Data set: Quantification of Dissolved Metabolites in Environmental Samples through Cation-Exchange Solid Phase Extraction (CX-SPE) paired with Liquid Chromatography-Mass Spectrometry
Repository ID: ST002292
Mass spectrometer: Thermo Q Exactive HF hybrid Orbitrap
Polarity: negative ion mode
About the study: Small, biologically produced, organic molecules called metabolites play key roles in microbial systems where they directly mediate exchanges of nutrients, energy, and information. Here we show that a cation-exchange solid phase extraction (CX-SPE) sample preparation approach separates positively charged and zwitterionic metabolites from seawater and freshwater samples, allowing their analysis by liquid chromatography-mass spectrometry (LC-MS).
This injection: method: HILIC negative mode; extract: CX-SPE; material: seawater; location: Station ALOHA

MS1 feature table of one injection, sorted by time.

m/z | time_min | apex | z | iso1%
167.038 | 3.85 | 4.7e4 | - | -
200.002 | 3.87 | 2.5e5 | - | -
61.115 | 3.87 | 1.5e5 | - | -
210.932 | 3.87 | 1.0e5 | - | -
303.034 | 3.87 | 6.7e4 | - | -
241.218 | 3.87 | 5.9e4 | - | -
160.515 | 3.87 | 5.2e4 | - | -
224.044 | 3.88 | 7.6e4 | - | -
66.009 | 3.90 | 3.1e5 | - | -
164.035 | 3.90 | 2.2e5 | - | -
182.009 | 3.90 | 1.7e5 | - | -
149.046 | 3.90 | 1.6e5 | - | -
67.029 | 3.90 | 1.6e5 | - | -
134.072 | 3.90 | 1.5e5 | - | -
113.023 | 3.90 | 9.8e4 | - | -
79.029 | 3.90 | 9.6e4 | - | -
297.154 | 3.90 | 8.1e4 | - | -
179.057 | 3.90 | 6.4e4 | - | -
150.030 | 3.90 | 5.8e4 | - | -
108.045 | 3.90 | 5.5e4 | - | -
125.071 | 3.90 | 4.9e4 | - | -
115.050 | 3.90 | 4.3e4 | - | -
210.059 | 3.92 | 2.1e5 | - | -
93.008 | 3.92 | 2.0e5 | - | -
65.997 | 3.92 | 1.9e5 | - | -
69.008 | 3.92 | 1.6e5 | - | -
108.019 | 3.92 | 1.6e5 | - | -
76.987 | 3.92 | 1.4e5 | - | -
165.019 | 3.92 | 1.1e5 | - | -
61.017 | 3.92 | 9.9e4 | - | -
110.975 | 3.92 | 8.2e4 | - | -
76.003 | 3.92 | 7.6e4 | - | -
138.030 | 3.92 | 5.7e4 | - | -
95.060 | 3.92 | 5.7e4 | - | -
198.954 | 3.92 | 5.3e4 | - | -
326.188 | 3.92 | 4.7e4 | - | -
100.003 | 3.93 | 6.0e4 | - | -
211.278 | 3.95 | 4.9e4 | - | -
212.877 | 3.95 | 4.8e4 | - | -
109.941 | 3.95 | 4.5e4 | - | -
228.070 | 3.96 | 4.4e4 | - | -
379.138 | 3.96 | 4.3e4 | - | -
208.934 | 3.99 | 2.2e5 | - | -
141.001 | 3.99 | 1.5e5 | - | -
183.510 | 3.99 | 1.1e5 | - | -
421.170 | 3.99 | 5.8e4 | - | -
227.173 | 4.01 | 6.0e4 | - | -
167.836 | 4.01 | 5.9e4 | - | -
243.992 | 4.01 | 5.8e4 | - | -
261.114 | 4.01 | 4.4e4 | - | -
61.002 | 4.03 | 1.6e5 | - | -
212.016 | 4.03 | 7.2e4 | - | -
148.113 | 4.03 | 6.8e4 | - | -
82.953 | 4.03 | 5.4e4 | - | -
100.960 | 4.03 | 4.5e4 | - | -
227.129 | 4.03 | 4.3e4 | - | -
87.008 | 4.04 | 2.7e5 | - | -
168.030 | 4.04 | 2.2e5 | - | -
108.019 | 4.04 | 1.5e5 | - | -
61.115 | 4.04 | 1.4e5 | - | -
182.510 | 4.04 | 1.2e5 | - | -
84.008 | 4.04 | 1.1e5 | - | -
161.046 | 4.04 | 9.2e4 | - | -
164.082 | 4.04 | 7.8e4 | - | -
328.156 | 4.04 | 6.6e4 | - | -
84.027 | 4.04 | 6.2e4 | - | -
312.173 | 4.04 | 6.0e4 | - | -
201.089 | 4.04 | 5.2e4 | - | -
283.098 | 4.04 | 4.7e4 | - | -
205.050 | 4.04 | 4.6e4 | - | -
79.956 | 4.06 | 2.3e5 | - | -
61.027 | 4.06 | 8.3e4 | - | -
124.039 | 4.06 | 4.3e4 | - | -
138.019 | 4.07 | 1.4e5 | - | -
339.201 | 4.07 | 1.2e5 | - | -
167.053 | 4.09 | 1.6e5 | - | -
212.132 | 4.09 | 7.9e4 | - | -
210.501 | 4.09 | 7.5e4 | - | -
61.006 | 4.09 | 4.5e4 | - | -
159.067 | 4.10 | 3.3e5 | - | -
186.078 | 4.10 | 3.0e5 | - | -
90.009 | 4.10 | 2.6e5 | - | -
172.062 | 4.10 | 2.3e5 | - | -
189.078 | 4.10 | 2.2e5 | - | -
175.062 | 4.10 | 2.2e5 | - | -
162.078 | 4.10 | 2.1e5 | - | -
177.078 | 4.10 | 2.1e5 | - | -
162.067 | 4.10 | 2.1e5 | - | -
144.056 | 4.10 | 2.1e5 | - | -
146.072 | 4.10 | 2.0e5 | - | -
116.024 | 4.10 | 2.0e5 | - | -
198.078 | 4.10 | 2.0e5 | - | -
173.083 | 4.10 | 1.9e5 | - | -
135.067 | 4.10 | 1.7e5 | - | -
123.067 | 4.10 | 1.6e5 | - | -
202.073 | 4.10 | 1.6e5 | - | -
121.040 | 4.10 | 1.5e5 | - | -
149.046 | 4.10 | 1.5e5 | - | -
161.083 | 4.10 | 1.4e5 | - | -
89.013 | 4.10 | 1.4e5 | - | -
160.051 | 4.10 | 1.4e5 | - | -
184.062 | 4.10 | 1.4e5 | - | -
133.040 | 4.10 | 1.3e5 | - | -
174.078 | 4.10 | 1.3e5 | - | -
200.094 | 4.10 | 1.3e5 | - | -
210.079 | 4.10 | 1.3e5 | - | -
185.083 | 4.10 | 1.2e5 | - | -
183.067 | 4.10 | 1.2e5 | - | -
216.089 | 4.10 | 1.2e5 | - | -
156.056 | 4.10 | 1.1e5 | - | -
146.035 | 4.10 | 1.1e5 | - | -
119.061 | 4.10 | 1.1e5 | - | -
243.100 | 4.10 | 1.1e5 | - | -
225.090 | 4.10 | 1.0e5 | - | -
158.047 | 4.10 | 1.0e5 | - | -
188.057 | 4.10 | 9.5e4 | - | -
228.089 | 4.10 | 8.8e4 | - | -
174.067 | 4.10 | 8.6e4 | - | -
188.094 | 4.10 | 8.5e4 | - | -
142.040 | 4.10 | 8.1e4 | - | -
211.074 | 4.10 | 7.7e4 | - | -
191.094 | 4.10 | 7.7e4 | - | -
239.106 | 4.10 | 7.5e4 | - | -
158.072 | 4.10 | 7.3e4 | - | -
134.059 | 4.10 | 7.0e4 | - | -
204.089 | 4.10 | 6.9e4 | - | -
92.032 | 4.10 | 6.8e4 | - | -
227.105 | 4.10 | 6.8e4 | - | -
242.105 | 4.10 | 6.5e4 | - | -
229.084 | 4.10 | 6.2e4 | - | -
176.082 | 4.10 | 6.1e4 | - | -
155.035 | 4.10 | 5.9e4 | - | -
251.105 | 4.10 | 5.7e4 | - | -
217.007 | 4.10 | 5.6e4 | - | -
187.073 | 4.10 | 5.4e4 | - | -
147.031 | 4.10 | 5.2e4 | - | -
197.083 | 4.10 | 5.2e4 | - | -
241.085 | 4.10 | 5.2e4 | - | -
191.057 | 4.10 | 4.7e4 | - | -
137.046 | 4.10 | 4.7e4 | - | -
119.036 | 4.10 | 4.4e4 | - | -
135.055 | 4.12 | 1.0e5 | - | -
117.045 | 4.12 | 6.8e4 | - | -
155.018 | 4.12 | 4.9e4 | - | -
182.047 | 4.12 | 4.5e4 | - | -
176.057 | 4.12 | 4.5e4 | - | -
167.001 | 4.13 | 5.8e4 | - | -
113.024 | 4.13 | 4.9e4 | - | -
171.831 | 4.18 | 5.4e4 | - | -
141.001 | 4.20 | 1.4e5 | - | -
243.008 | 4.20 | 4.7e4 | - | -
203.489 | 4.21 | 8.6e4 | - | -
212.017 | 4.21 | 6.5e4 | - | -
215.999 | 4.23 | 5.6e4 | - | -
170.082 | 4.23 | 5.0e4 | - | -
242.013 | 4.24 | 2.6e5 | - | -
192.030 | 4.24 | 1.9e5 | - | -
243.100 | 4.24 | 6.8e4 | - | -
123.019 | 4.24 | 5.2e4 | - | -
134.046 | 4.24 | 4.7e4 | - | -
101.023 | 4.26 | 7.8e4 | - | -
194.046 | 4.26 | 6.5e4 | - | -
90.009 | 4.28 | 3.3e5 | - | -
107.024 | 4.28 | 3.2e5 | - | -
111.055 | 4.28 | 2.9e5 | - | -
93.008 | 4.28 | 2.8e5 | - | -
138.067 | 4.28 | 2.8e5 | - | -
108.019 | 4.28 | 2.8e5 | - | -
123.067 | 4.28 | 2.8e5 | - | -
135.067 | 4.28 | 2.7e5 | - | -
177.078 | 4.28 | 2.7e5 | - | -
96.056 | 4.28 | 2.6e5 | - | -
65.997 | 4.28 | 2.5e5 | - | -
175.062 | 4.28 | 2.5e5 | - | -
149.046 | 4.28 | 2.4e5 | - | -
162.067 | 4.28 | 2.4e5 | - | -
134.072 | 4.28 | 2.1e5 | - | -
116.024 | 4.28 | 2.0e5 | - | -
144.056 | 4.28 | 2.0e5 | - | -
189.078 | 4.28 | 2.0e5 | - | -
97.040 | 4.28 | 1.9e5 | - | -
121.040 | 4.28 | 1.8e5 | - | -
67.029 | 4.28 | 1.8e5 | - | -
161.083 | 4.28 | 1.8e5 | - | -
160.062 | 4.28 | 1.7e5 | - | -
69.008 | 4.28 | 1.7e5 | - | -
174.078 | 4.28 | 1.6e5 | - | -
190.073 | 4.28 | 1.5e5 | - | -
256.029 | 4.28 | 1.5e5 | - | -
213.007 | 4.28 | 1.5e5 | - | -
161.046 | 4.28 | 1.3e5 | - | -
146.035 | 4.28 | 1.3e5 | - | -
111.019 | 4.28 | 1.3e5 | - | -
119.024 | 4.28 | 1.2e5 | - | -
156.056 | 4.28 | 1.1e5 | - | -
146.024 | 4.28 | 1.1e5 | - | -
191.093 | 4.28 | 1.0e5 | - | -
176.082 | 4.28 | 1.0e5 | - | -
152.046 | 4.28 | 9.9e4 | - | -
79.029 | 4.28 | 9.7e4 | - | -
